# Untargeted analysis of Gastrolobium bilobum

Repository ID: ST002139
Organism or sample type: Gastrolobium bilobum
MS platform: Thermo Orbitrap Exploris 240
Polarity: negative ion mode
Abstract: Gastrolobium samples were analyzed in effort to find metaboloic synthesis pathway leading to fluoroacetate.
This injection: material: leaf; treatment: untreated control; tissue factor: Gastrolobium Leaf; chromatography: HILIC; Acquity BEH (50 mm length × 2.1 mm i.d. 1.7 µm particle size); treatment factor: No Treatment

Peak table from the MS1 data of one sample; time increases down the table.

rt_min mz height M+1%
0.41 141.8682 8.3e4 -
0.41 394.1721 7.9e4 -
0.41 250.0568 5.2e4 -
0.41 210.8673 4.5e4 -
0.41 363.1199 2.1e5 -
0.41 259.8160 1.8e5 -
0.41 377.1817 5.4e4 -
0.41 218.8761 5.3e4 -
0.41 91.0242 5.2e4 -
0.41 257.8192 5.1e5 -
0.41 255.8222 4.8e5 -
0.41 186.8976 3.4e5 -
0.41 213.8834 2.3e5 -
0.41 287.0885 1.5e5 -
0.41 197.8079 1.4e5 -
0.41 292.8963 1.3e5 -
0.41 299.8661 1.3e5 -
0.41 188.8947 1.0e5 -
0.41 382.1621 9.2e4 -
0.41 370.8390 4.4e4 -
0.41 168.8871 2.0e5 -
0.41 224.8271 1.9e5 -
0.41 194.8556 1.3e5 -
0.41 383.8473 8.5e4 -
0.41 180.9190 6.7e4 -
0.41 368.8578 6.3e4 -
0.41 253.8268 5.8e4 -
0.42 212.8847 3.7e5 -
0.42 284.8381 1.8e5 -
0.42 163.0401 1.1e5 -
0.42 148.9702 5.1e4 -
0.42 369.8713 4.4e4 -
0.42 231.0373 2.1e5 -
0.42 231.9428 4.8e5 -
0.42 426.1156 3.7e5 18
0.42 168.0414 2.4e5 -
0.42 251.8459 2.3e5 -
0.42 365.8492 9.8e4 -
0.42 208.0323 7.4e4 -
0.42 233.8786 7.1e4 -
0.42 199.8500 5.0e4 -
0.42 246.8645 9.5e4 -
0.42 174.0407 5.7e4 -
0.42 161.0819 5.7e4 -
0.42 389.0636 1.8e5 -
0.42 162.9138 1.5e5 -
0.42 227.0547 1.2e5 -
0.42 237.8863 1.2e5 -
0.42 290.9084 1.0e5 -
0.42 60.4752 7.9e4 -
0.42 216.8833 7.3e4 -
0.42 303.0838 6.8e4 -
0.42 103.9187 6.1e4 -
0.42 236.8304 4.9e4 -
0.42 122.8945 4.8e4 -
0.43 276.8680 2.6e5 -
0.43 149.9134 1.9e5 -
0.43 227.0593 1.3e5 -
0.43 334.8837 1.1e5 -
0.43 222.8741 1.0e5 -
0.43 170.8842 1.0e5 -
0.43 278.8650 9.3e4 -
0.43 283.9888 6.6e4 -
0.43 217.8782 4.7e4 -
0.43 165.0192 4.2e5 -
0.43 273.8835 1.6e5 -
0.43 243.8828 1.4e5 -
0.43 204.9320 1.1e5 -
0.43 243.8865 1.1e5 -
0.43 438.2343 9.3e4 -
0.43 206.9101 8.1e4 -
0.43 333.8992 6.7e4 -
0.43 226.8694 5.9e4 -
0.43 237.0363 5.8e4 -
0.43 323.9534 5.8e4 -
0.43 168.9893 5.6e4 -
0.43 286.8968 1.9e5 -
0.43 63.9926 1.7e5 -
0.43 382.8396 1.4e5 -
0.43 159.8868 1.4e5 -
0.43 368.9663 9.0e4 -
0.43 269.9065 9.0e4 -
0.43 260.8975 7.1e4 -
0.43 204.0856 6.9e4 -
0.43 249.8918 3.4e5 -
0.43 288.9114 2.5e5 -
0.43 186.9059 1.3e5 -
0.43 103.9202 1.2e5 -
0.43 246.9274 1.1e5 -
0.43 164.9380 9.5e4 -
0.43 209.9491 7.6e4 -
0.43 148.9702 7.1e4 -
0.43 402.8381 6.4e4 -
0.44 315.9304 3.5e5 -
0.44 259.8777 1.8e5 -
0.44 303.8868 1.7e5 -
0.44 193.9108 1.5e5 -
0.44 411.1193 5.7e4 -
0.44 304.0869 4.4e5 -
0.44 50.0224 1.2e5 -
0.44 115.9207 9.4e4 -
0.44 219.0149 8.8e4 -
0.44 119.9076 7.7e4 -
0.44 266.9121 6.4e4 -
0.44 251.8895 6.2e4 -
0.44 311.8570 2.4e5 -
0.44 282.8410 2.2e5 -
0.44 382.1354 1.1e5 -
0.44 62.9854 1.0e5 -
0.44 184.0324 1.0e5 -
0.44 348.8692 7.9e4 -
0.44 146.0539 6.6e4 -
0.44 242.9064 6.5e4 -
0.44 282.9022 1.3e5 -
0.44 232.8586 9.6e4 -
0.44 324.9613 7.9e4 -
0.45 103.9209 1.2e5 -
0.45 211.9214 7.2e4 -
0.45 136.8630 5.8e4 -
0.45 249.8488 3.2e5 -
0.45 246.8950 3.1e5 -
0.45 224.8712 9.4e4 -
0.45 244.9762 7.3e4 -
0.45 263.0158 2.4e5 -
0.45 316.9210 1.3e5 -
0.45 142.9290 6.8e4 -
0.45 217.8777 5.2e4 -
0.46 396.1511 4.0e5 22
0.46 326.1094 7.8e4 -
0.46 187.0611 6.3e4 -
0.46 474.0412 5.8e4 -
0.46 319.8889 1.1e5 -
0.46 170.8843 7.9e4 -
0.46 197.8522 7.5e4 -
0.46 236.9525 4.6e4 -
0.46 247.9175 2.1e5 -
0.46 294.0467 1.6e5 -
0.46 379.1611 9.4e4 -
0.47 263.8901 1.5e5 -
0.47 387.8435 8.0e4 -
0.47 197.9065 6.9e4 -
0.47 199.8501 4.4e4 -
0.47 194.9059 1.7e5 -
0.47 169.0215 1.1e5 -
0.47 237.0362 5.3e4 -
0.47 307.8646 5.2e4 -
0.47 180.9189 4.9e4 -
0.47 290.0703 1.0e5 -
0.47 159.9190 6.6e4 -
0.47 310.8597 6.2e4 -
0.47 425.1350 5.7e4 -
0.47 369.8715 7.8e4 -
0.48 385.8478 2.0e5 -
0.48 316.9094 1.1e5 -
0.48 405.0374 1.0e5 -
0.48 383.8477 1.0e5 -
0.48 480.2450 9.1e4 -
0.48 402.8382 7.8e4 -
0.48 222.9134 5.6e4 -
0.48 228.9047 1.1e5 -
0.48 261.8745 6.6e4 -
0.48 392.1563 1.4e5 -
0.48 434.2111 1.4e5 -
0.48 332.8952 1.2e5 -
0.48 278.0682 9.5e4 -
0.48 191.0561 7.5e4 -
0.48 231.8832 7.0e4 -
0.48 209.9491 6.2e4 -
0.48 225.9779 5.9e4 -
0.48 122.8944 5.5e4 -
0.48 564.0895 5.4e4 -
0.48 389.7987 4.5e4 -
0.48 134.8946 3.6e5 -
0.48 226.9091 2.4e5 -
0.48 201.9061 1.0e5 -
0.48 244.9037 9.5e4 -
0.48 163.9288 7.1e4 -
0.49 247.8992 1.2e5 -
0.49 375.1664 7.8e4 -
0.49 435.1880 7.4e4 -
0.49 174.9262 6.5e4 -
0.49 60.4751 6.5e4 -
0.49 223.8723 4.9e5 -
0.49 352.9924 8.4e4 -
0.49 220.9270 7.6e4 -
0.49 252.9163 6.0e4 -
0.49 136.8917 1.3e5 -
0.49 442.1106 6.5e4 -
0.49 368.8577 6.5e4 -
0.49 234.8556 5.9e4 -
0.49 99.9258 5.8e4 -
0.49 50.0224 1.4e5 -
0.49 182.9193 6.1e4 -
0.49 241.9243 5.4e4 -
0.50 93.0079 4.6e5 -
0.50 120.0316 1.8e5 -
0.50 304.0777 1.5e5 -
0.50 394.1720 8.4e4 -
0.50 191.0198 7.4e4 -
0.50 155.8656 7.0e4 -
0.50 188.9041 6.2e4 -
0.50 248.9136 4.9e4 -
0.50 225.8699 1.4e5 -
0.50 287.0886 5.4e4 -
0.50 195.8552 5.8e4 -
0.50 256.0829 1.1e5 -
0.50 346.0782 4.7e4 -
0.51 163.8974 1.2e5 -
0.51 226.8241 7.5e4 -
0.51 219.8454 5.4e4 -
0.51 222.8298 1.9e5 -
0.51 197.8079 1.7e5 -
0.51 195.8110 1.0e5 -
0.51 199.8051 9.6e4 -
0.51 91.0241 5.0e4 -
0.51 261.8925 1.8e5 -
0.51 194.8557 1.5e5 -
0.51 196.8532 1.4e5 -
0.51 198.8505 6.2e4 -
0.51 256.8219 4.4e4 -
0.52 255.8222 5.4e5 -
0.52 257.8192 5.1e5 -
0.52 259.8161 1.9e5 -
0.52 297.8692 1.7e5 -
0.52 299.8662 1.5e5 -
0.52 153.8686 7.1e4 -
0.52 301.8631 5.8e4 -
0.52 163.9857 5.4e4 -
0.52 207.9186 3.8e5 -
0.52 366.8571 1.3e5 -
0.52 229.9009 1.0e5 -
0.52 194.9886 4.5e4 -
0.52 134.8652 1.4e5 -
0.52 504.1726 9.5e4 -
0.52 362.8753 7.1e4 -
0.52 434.2023 2.4e5 25
0.52 191.8550 1.5e5 -
0.52 68.0016 1.4e5 -
0.52 66.0098 8.5e4 -
0.52 141.8682 5.6e4 -
0.52 199.8869 4.9e4 -
0.53 448.1098 5.1e5 16
0.53 385.1141 4.4e5 17
0.53 420.1514 1.9e5 -
0.53 203.0496 1.5e5 -
0.53 197.8898 1.4e5 -
0.53 231.0371 6.3e4 -
0.53 132.8679 1.8e5 -
0.53 417.2130 1.6e5 32
0.53 185.8656 7.3e4 -
0.53 401.1092 4.6e4 -
0.53 168.0415 7.5e4 -
0.53 116.0353 7.3e4 -
0.53 231.0809 6.9e4 -
0.53 469.0965 4.5e4 -
0.54 418.0993 4.6e5 20
0.54 157.0506 1.1e5 -
0.54 275.9061 7.7e4 -
0.54 391.0803 5.8e4 -
0.54 403.1611 5.7e4 -
0.54 421.0910 4.6e4 -
0.54 145.0506 1.6e5 -
0.54 346.1146 7.4e4 -
0.54 356.1071 7.6e4 -
0.54 382.1355 6.8e4 -
0.54 168.0666 4.4e4 -
0.54 146.9225 4.4e4 -
0.54 197.9632 1.5e5 -
0.54 363.1048 1.0e5 -
0.54 175.9812 9.3e4 -
0.55 355.1036 2.9e5 -
0.55 129.9758 1.4e5 -
0.55 188.9332 1.0e5 -
0.55 300.1089 1.5e5 -
0.56 214.1085 7.1e4 -
0.56 155.8742 5.8e4 -
0.56 101.9414 4.6e4 -
0.56 136.8629 7.0e4 -
0.56 485.1117 5.8e4 -
0.56 357.0982 1.0e5 -
0.56 549.1764 4.9e4 -
0.56 50.0224 5.5e4 -
0.57 501.1958 2.2e5 -
0.57 452.2033 5.2e4 -
0.57 421.1636 5.5e5 22
0.57 499.1798 4.0e5 22
0.57 161.0456 8.7e4 -
0.57 202.9649 5.5e4 -
0.57 515.1538 4.7e4 -
0.57 229.9524 8.1e4 -
0.58 101.0244 1.1e5 -
0.58 447.0932 8.9e4 -
0.58 168.9894 7.1e4 -
0.58 502.1986 5.7e4 -
0.58 200.9497 8.2e4 -
0.58 191.9321 5.2e4 -
0.59 169.8340 9.8e4 -
0.59 163.0401 7.8e4 -
0.59 99.9258 6.8e4 -
0.59 167.8367 8.9e4 -
0.59 165.0226 8.6e4 -
0.59 389.1353 8.3e4 -
0.59 171.8315 5.8e4 -
0.59 380.1196 4.5e4 -
0.59 396.1512 2.0e5 18
0.59 354.1043 5.2e4 -
0.59 139.0037 4.5e4 -
0.59 379.1612 1.2e5 -
0.59 190.9653 7.0e4 -
0.59 182.9935 6.2e4 -
0.60 201.9575 5.7e4 -
0.60 82.9719 4.8e4 -
0.60 185.0819 1.9e5 -
0.60 173.9625 1.3e5 -
0.60 102.9488 9.0e4 -
0.60 157.9677 6.9e4 -
0.60 173.0455 6.8e4 -
0.60 185.9626 5.6e4 -
0.60 217.1081 4.7e4 -
0.60 187.0976 4.3e4 -
0.60 146.9386 4.9e5 -
0.60 160.8420 2.4e5 -
0.60 247.9629 1.2e5 -
0.60 447.1340 5.5e4 -
0.60 297.1530 6.2e4 -
0.61 180.8997 1.3e5 -
0.61 164.8361 8.9e4 -
0.61 170.8709 6.6e4 -
0.61 117.0193 4.7e4 -
0.61 186.9342 4.6e4 -
0.61 88.0040 4.4e4 -
0.61 142.9290 8.0e4 -
0.61 189.9316 7.5e4 -
0.61 293.1761 5.1e4 -
0.61 258.9159 1.9e5 -
0.61 68.9958 1.2e5 -
0.61 171.9469 8.0e4 -
0.61 180.9731 6.3e4 -
0.62 404.1198 9.5e4 -
0.62 387.1299 7.4e4 -
0.62 386.8413 6.6e4 -
0.62 233.9296 2.0e5 -
0.62 392.1564 6.6e4 -
0.62 377.1355 4.7e4 -
0.62 338.0827 5.4e4 -
0.62 375.1662 1.3e5 23
0.63 346.1144 3.6e5 20
0.63 249.9422 8.3e4 -
0.63 440.1314 8.0e4 -
0.63 414.1021 7.9e4 -
0.63 340.1248 7.7e4 -
0.63 423.1793 2.5e5 30
0.63 363.1048 2.0e5 22
0.63 336.0856 1.5e5 21
0.63 323.1350 1.5e5 -
0.63 388.0887 1.2e5 -
0.63 267.9529 5.6e4 -
0.63 182.8967 5.3e4 -
0.63 171.0663 1.3e5 -
0.63 507.1145 1.0e5 26
0.63 170.0459 5.3e4 -
0.64 447.1872 4.5e4 -
0.64 231.0810 7.1e4 -
0.64 66.0098 8.2e4 -
0.64 394.1719 7.3e4 -
0.65 215.0561 1.1e5 -
0.65 425.1764 9.3e4 -
0.65 377.1819 7.9e4 -
0.65 133.9918 5.7e4 -
0.65 136.9099 4.5e4 -
0.65 93.0078 4.0e5 -
0.66 451.2018 2.7e5 -
0.66 188.9416 1.0e5 -
0.66 50.0224 5.0e4 -
0.66 159.0299 2.6e5 10
0.66 273.0229 7.1e4 -
0.66 129.9364 2.0e5 -
0.66 281.0626 1.5e5 -
0.66 97.0294 6.3e4 -
0.66 132.0302 1.1e5 -
0.66 102.0196 8.5e4 -
0.66 314.0130 8.4e4 -
0.66 222.0255 7.0e4 -
0.67 231.9470 5.5e4 -
0.67 53.0119 1.3e5 -
0.67 325.0930 5.7e4 -
0.67 200.0201 5.2e4 -
0.67 341.0302 7.4e4 -
0.67 215.0142 6.5e4 -
0.67 291.0334 2.9e5 -
0.67 223.0460 1.4e5 -
0.67 332.0601 6.0e4 -
0.68 240.0361 4.6e5 8
0.68 177.0405 1.4e5 -
0.68 236.9529 4.8e4 -
0.68 341.8356 4.7e4 -
0.68 545.0913 1.1e5 -
0.68 223.9086 6.9e4 -
0.68 53.0119 1.5e5 -
0.68 591.0968 8.1e4 -
